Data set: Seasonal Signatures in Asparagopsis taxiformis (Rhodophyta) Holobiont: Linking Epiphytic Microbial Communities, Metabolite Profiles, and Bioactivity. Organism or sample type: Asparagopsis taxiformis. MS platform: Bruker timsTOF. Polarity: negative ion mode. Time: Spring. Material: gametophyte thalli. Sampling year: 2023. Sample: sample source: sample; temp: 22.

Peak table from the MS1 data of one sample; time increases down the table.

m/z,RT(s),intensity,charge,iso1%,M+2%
410.6700,369,3.8e3,-,-,-
414.6668,369,3.4e3,-,-,-
568.5079,369,3.3e3,-,-,-
860.8520,369,2.6e3,-,-,-
586.5827,369,2.6e3,-,-,-
618.4926,370,4.8e3,-,-,-
620.4903,370,4.7e3,-,-,-
576.4994,370,3.2e3,-,-,-
622.4889,370,2.7e3,-,-,-
616.4942,370,2.4e3,-,-,-
594.5861,370,1.9e3,-,-,-
640.5304,372,3.6e3,-,-,-
642.5282,372,3.1e3,-,-,-
638.5321,372,3.0e3,-,-,-
238.7543,372,1.9e3,-,-,-
652.5033,372,1.5e3,-,-,-
456.6761,373,5.8e3,-,-,-
316.8323,373,4.3e3,-,-,-
318.7442,373,3.5e3,-,-,-
320.7420,373,3.2e3,-,-,-
534.7083,373,2.6e3,-,-,-
269.2132,373,2.2e3,-,-,-
672.5208,373,1.8e3,-,-,-
670.5202,373,1.8e3,-,-,-
206.1553,374,5.5e3,-,-,-
590.5959,374,3.2e3,-,-,-
550.7759,374,2.3e3,-,-,-
552.7756,374,2.0e3,-,-,-
588.5967,374,1.7e3,-,-,-
298.8211,374,1.7e3,-,-,-
718.5083,374,1.6e3,-,-,-
162.9606,374,1.6e3,-,-,-
250.7548,374,1.6e3,-,-,-
504.7116,374,1.5e3,-,-,-
404.7769,374,1.3e3,-,-,-
224.8768,375,1.4e3,-,-,-
290.8484,375,1.2e3,-,-,-
592.5941,376,3.0e3,-,-,-
642.5579,376,2.4e3,-,-,-
644.5558,376,2.2e3,-,-,-
690.5431,376,1.5e3,-,-,-
596.8012,376,1.2e3,-,-,-
292.1929,377,4.7e3,-,-,-
328.9049,377,3.8e3,-,-,-
324.9087,377,3.8e3,-,-,-
352.2142,377,3.6e3,-,-,-
227.1657,377,2.8e3,-,-,-
374.1164,377,1.9e3,-,-,-
626.4969,377,1.6e3,-,-,-
614.4968,377,1.4e3,-,-,-
612.4987,378,1.7e3,-,-,-
138.8756,378,1.3e3,-,-,-
716.5121,378,1.3e3,-,-,-
170.0383,379,4.6e3,-,-,-
222.0781,379,3.5e3,-,-,-
712.5147,379,3.4e3,-,-,-
714.5127,379,2.6e3,-,-,-
710.5156,379,2.3e3,-,-,-
646.6034,379,1.6e3,-,-,-
610.5011,379,1.5e3,-,-,-
239.0604,381,3.5e3,-,-,-
672.5878,381,3.1e3,-,-,-
404.6952,381,2.5e3,-,-,-
662.5976,381,2.3e3,-,-,-
400.6685,381,2.0e3,-,-,-
352.8501,381,1.9e3,-,-,-
204.9139,381,1.8e3,-,-,-
292.8463,381,1.3e3,-,-,-
586.6680,382,1.6e3,-,-,-
632.5718,382,1.3e3,-,-,-
334.8972,383,3.8e3,-,-,-
607.0436,383,1.4e3,-,-,-
164.8991,383,1.2e3,-,-,-
210.8879,383,1.2e3,-,-,-
716.5777,384,5.6e3,-,-,-
712.5816,384,5.0e3,-,-,-
668.5075,384,2.2e3,-,-,-
628.7739,384,1.7e3,-,-,-
752.4275,385,1.9e3,-,-,-
664.5110,385,1.8e3,-,-,-
754.4249,385,1.5e3,-,-,-
688.9671,385,1.5e3,-,-,-
166.8979,385,1.4e3,-,-,-
448.6452,386,2.4e3,-,-,-
594.7341,386,1.9e3,-,-,-
412.7496,386,1.6e3,-,-,-
590.6123,386,1.5e3,-,-,-
450.6428,387,1.8e3,-,-,-
212.0754,387,1.5e3,-,-,-
414.7478,387,1.3e3,-,-,-
589.0331,388,3.5e3,-,-,-
179.1081,388,2.4e3,-,-,-
670.9572,388,2.4e3,-,-,-
668.9584,388,2.2e3,-,-,-
764.5468,388,1.8e3,-,-,-
642.7892,388,1.6e3,-,-,-
205.1236,389,3.4e3,-,-,-
624.6224,389,2.1e3,-,-,-
223.1344,389,1.7e3,-,-,-
516.8217,390,5.3e3,-,-,-
